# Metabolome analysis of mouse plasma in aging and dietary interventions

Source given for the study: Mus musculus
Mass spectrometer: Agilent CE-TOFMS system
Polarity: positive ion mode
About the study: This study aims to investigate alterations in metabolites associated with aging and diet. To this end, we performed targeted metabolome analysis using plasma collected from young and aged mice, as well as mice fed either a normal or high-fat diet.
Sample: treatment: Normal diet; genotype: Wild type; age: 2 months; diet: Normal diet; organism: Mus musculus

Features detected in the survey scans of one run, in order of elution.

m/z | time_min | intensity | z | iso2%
182.033 | 30.85 | 3.2e3 | - | -
101.009 | 30.87 | 2.5e3 | - | -
67.380 | 30.87 | 2.4e3 | - | -
67.351 | 30.88 | 2.4e3 | - | -
162.991 | 30.89 | 4.7e3 | - | -
64.019 | 30.90 | 2.6e3 | - | -
66.695 | 30.91 | 4.1e3 | - | -
66.160 | 30.94 | 1.3e4 | - | -
93.053 | 30.94 | 3.5e3 | - | -
68.076 | 30.94 | 2.6e3 | - | -
66.959 | 30.95 | 3.2e3 | - | -
182.038 | 30.97 | 2.9e3 | - | -
69.000 | 30.98 | 4.8e3 | - | -
68.019 | 30.99 | 4.1e3 | - | -
165.008 | 30.99 | 2.8e3 | - | -
66.024 | 31.00 | 8.5e3 | - | -
66.258 | 31.00 | 7.3e3 | - | -
197.224 | 31.00 | 2.4e3 | - | -
67.474 | 31.01 | 2.4e3 | - | -
66.230 | 31.02 | 7.7e3 | - | -
311.254 | 31.02 | 4.8e3 | - | -
101.013 | 31.03 | 2.6e3 | - | -
67.337 | 31.03 | 2.6e3 | - | -
65.893 | 31.04 | 9.9e3 | - | -
385.298 | 31.04 | 2.3e3 | - | -
153.041 | 31.07 | 1.2e4 | - | -
107.072 | 31.08 | 3.5e3 | - | -
66.181 | 31.10 | 1.3e4 | - | -
129.033 | 31.10 | 1.2e4 | - | -
487.358 | 31.10 | 2.9e3 | - | -
311.254 | 31.11 | 4.4e3 | - | -
66.879 | 31.11 | 3.5e3 | - | -
83.149 | 31.12 | 2.6e3 | - | -
87.081 | 31.15 | 2.6e3 | - | -
297.239 | 31.15 | 2.6e3 | - | -
269.089 | 31.18 | 8.8e3 | - | -
66.249 | 31.18 | 7.6e3 | - | -
137.038 | 31.18 | 2.7e3 | - | -
55.037 | 31.20 | 1.0e4 | - | -
68.023 | 31.20 | 4.0e3 | - | -
68.077 | 31.20 | 2.4e3 | - | -
162.995 | 31.21 | 3.6e3 | - | -
66.780 | 31.22 | 3.8e3 | - | -
107.069 | 31.23 | 3.4e3 | - | -
182.033 | 31.24 | 3.2e3 | - | -
67.257 | 31.24 | 2.6e3 | - | -
101.009 | 31.27 | 2.9e3 | - | -
385.291 | 31.27 | 2.5e3 | - | -
67.351 | 31.28 | 2.5e3 | - | -
65.916 | 31.31 | 9.9e3 | - | -
67.021 | 31.32 | 3.1e3 | - | -
67.219 | 31.32 | 3.0e3 | - | -
165.015 | 31.32 | 2.7e3 | - | -
164.984 | 31.32 | 2.3e3 | - | -
201.112 | 31.33 | 2.3e3 | - | -
64.946 | 31.33 | 2.3e3 | - | -
129.029 | 31.34 | 1.1e4 | - | -
64.018 | 31.34 | 2.9e3 | - | -
66.277 | 31.35 | 7.1e3 | - | -
162.990 | 31.35 | 4.0e3 | - | -
182.038 | 31.37 | 2.7e3 | - | -
67.380 | 31.38 | 2.4e3 | - | -
67.026 | 31.40 | 3.1e3 | - | -
165.007 | 31.40 | 2.8e3 | - | -
267.228 | 31.42 | 2.3e3 | - | -
66.371 | 31.43 | 6.4e3 | - | -
251.073 | 31.47 | 2.9e3 | - | -
201.111 | 31.47 | 2.4e3 | - | -
116.986 | 31.48 | 4.7e3 | - | -
107.069 | 31.50 | 3.4e3 | - | -
165.014 | 31.50 | 2.9e3 | - | -
487.358 | 31.52 | 2.7e3 | - | -
267.234 | 31.54 | 2.2e3 | - | -
68.022 | 31.55 | 4.0e3 | - | -
297.239 | 31.58 | 2.9e3 | - | -
162.995 | 31.60 | 3.7e3 | - | -
197.224 | 31.61 | 2.3e3 | - | -
129.033 | 31.63 | 1.1e4 | - | -
66.230 | 31.63 | 8.0e3 | - | -
183.211 | 31.63 | 2.4e3 | - | -
66.531 | 31.64 | 4.9e3 | - | -
83.149 | 31.64 | 2.6e3 | - | -
66.686 | 31.65 | 4.2e3 | - | -
93.050 | 31.65 | 3.7e3 | - | -
64.905 | 31.67 | 2.2e3 | - | -
65.963 | 31.68 | 9.0e3 | - | -
65.996 | 31.68 | 8.5e3 | - | -
87.080 | 31.68 | 2.5e3 | - | -
97.171 | 31.69 | 4.6e3 | - | -
385.299 | 31.69 | 2.6e3 | - | -
297.245 | 31.70 | 2.5e3 | - | -
197.229 | 31.70 | 2.3e3 | - | -
66.253 | 31.71 | 7.6e3 | - | -
68.023 | 31.71 | 4.2e3 | - | -
66.662 | 31.71 | 4.1e3 | - | -
182.033 | 31.71 | 3.2e3 | - | -
66.898 | 31.72 | 3.5e3 | - | -
65.986 | 31.73 | 9.0e3 | - | -
162.990 | 31.74 | 4.4e3 | - | -
84.962 | 31.75 | 3.0e3 | - | -
116.996 | 31.77 | 5.6e3 | - | -
66.643 | 31.78 | 4.3e3 | - | -
67.493 | 31.79 | 2.3e3 | - | -
385.290 | 31.80 | 2.6e3 | - | -
68.072 | 31.80 | 2.4e3 | - | -
165.014 | 31.81 | 3.0e3 | - | -
487.366 | 31.81 | 3.0e3 | - | -
67.021 | 31.82 | 3.2e3 | - | -
203.078 | 31.82 | 2.9e3 | - | -
64.932 | 31.82 | 2.2e3 | - | -
65.991 | 31.83 | 8.8e3 | - | -
66.926 | 31.83 | 3.4e3 | - | -
87.080 | 31.83 | 2.5e3 | - | -
66.997 | 31.87 | 3.0e3 | - | -
64.019 | 31.87 | 2.8e3 | - | -
165.008 | 31.87 | 2.4e3 | - | -
267.228 | 31.87 | 2.4e3 | - | -
68.998 | 31.88 | 6.0e3 | - | -
107.069 | 31.88 | 3.6e3 | - | -
66.983 | 31.88 | 3.0e3 | - | -
67.238 | 31.88 | 2.9e3 | - | -
66.019 | 31.89 | 8.7e3 | - | -
107.072 | 31.91 | 3.6e3 | - | -
66.860 | 31.91 | 3.6e3 | - | -
182.038 | 31.92 | 2.8e3 | - | -
67.242 | 31.93 | 2.8e3 | - | -
66.181 | 31.94 | 1.3e4 | - | -
55.037 | 31.94 | 1.0e4 | - | -
67.162 | 31.94 | 3.3e3 | - | -
151.094 | 31.95 | 4.9e3 | - | -
66.512 | 31.98 | 5.0e3 | - | -
116.986 | 31.98 | 4.8e3 | - | -
68.022 | 31.98 | 4.1e3 | - | -
162.995 | 31.98 | 3.9e3 | - | -
83.149 | 31.98 | 2.6e3 | - | -
201.112 | 31.98 | 2.4e3 | - | -
66.029 | 31.99 | 8.7e3 | - | -
66.230 | 32.01 | 8.2e3 | - | -
64.900 | 32.01 | 2.3e3 | - | -
65.846 | 32.02 | 1.1e4 | - | -
385.291 | 32.02 | 2.6e3 | - | -
487.358 | 32.04 | 2.9e3 | - | -
297.245 | 32.05 | 3.1e3 | - | -
66.747 | 32.09 | 3.8e3 | - | -
66.432 | 32.12 | 5.6e3 | - | -
457.352 | 32.13 | 2.9e3 | - | -
51.106 | 32.13 | 2.4e3 | - | -
65.991 | 32.14 | 8.9e3 | - | -
93.050 | 32.14 | 3.5e3 | - | -
107.073 | 32.14 | 3.4e3 | - | -
101.013 | 32.14 | 2.5e3 | - | -
165.008 | 32.15 | 2.6e3 | - | -
129.029 | 32.17 | 1.0e4 | - | -
66.964 | 32.17 | 3.3e3 | - | -
165.015 | 32.17 | 2.6e3 | - | -
55.037 | 32.18 | 9.8e3 | - | -
66.903 | 32.19 | 3.3e3 | - | -
311.254 | 32.20 | 4.8e3 | - | -
116.996 | 32.21 | 5.3e3 | - | -
68.017 | 32.21 | 3.8e3 | - | -
67.361 | 32.21 | 2.4e3 | - | -
66.804 | 32.22 | 3.6e3 | - | -
66.582 | 32.23 | 4.7e3 | - | -
64.016 | 32.24 | 2.5e3 | - | -
87.081 | 32.24 | 2.5e3 | - | -
66.879 | 32.25 | 3.4e3 | - | -
65.785 | 32.27 | 1.3e4 | - | -
66.296 | 32.27 | 6.8e3 | - | -
183.210 | 32.27 | 2.3e3 | - | -
297.239 | 32.28 | 2.7e3 | - | -
84.962 | 32.28 | 2.6e3 | - | -
83.149 | 32.30 | 2.6e3 | - | -
267.228 | 32.31 | 2.2e3 | - | -
69.000 | 32.32 | 4.7e3 | - | -
297.245 | 32.33 | 2.5e3 | - | -
116.996 | 32.34 | 4.9e3 | - | -
311.260 | 32.34 | 4.4e3 | - | -
101.009 | 32.34 | 3.0e3 | - | -
68.018 | 32.35 | 3.6e3 | - | -
66.794 | 32.38 | 3.8e3 | - | -
67.190 | 32.38 | 3.0e3 | - | -
65.996 | 32.41 | 9.0e3 | - | -
66.230 | 32.41 | 8.7e3 | - | -
129.029 | 32.42 | 1.1e4 | - | -
66.324 | 32.42 | 6.8e3 | - | -
297.239 | 32.44 | 2.9e3 | 1 | -
67.304 | 32.44 | 2.5e3 | - | -
116.996 | 32.45 | 5.7e3 | - | -
107.072 | 32.48 | 3.6e3 | - | -
67.285 | 32.48 | 2.6e3 | - | -
311.260 | 32.49 | 4.4e3 | - | -
67.337 | 32.50 | 2.6e3 | - | -
93.050 | 32.51 | 3.8e3 | - | -
182.033 | 32.51 | 3.3e3 | - | -
134.997 | 32.52 | 7.2e3 | - | -
151.094 | 32.52 | 5.0e3 | - | -
162.991 | 32.52 | 4.2e3 | - | -
129.029 | 32.53 | 9.6e3 | - | -
135.028 | 32.53 | 3.4e3 | - | -
66.610 | 32.54 | 4.5e3 | - | -
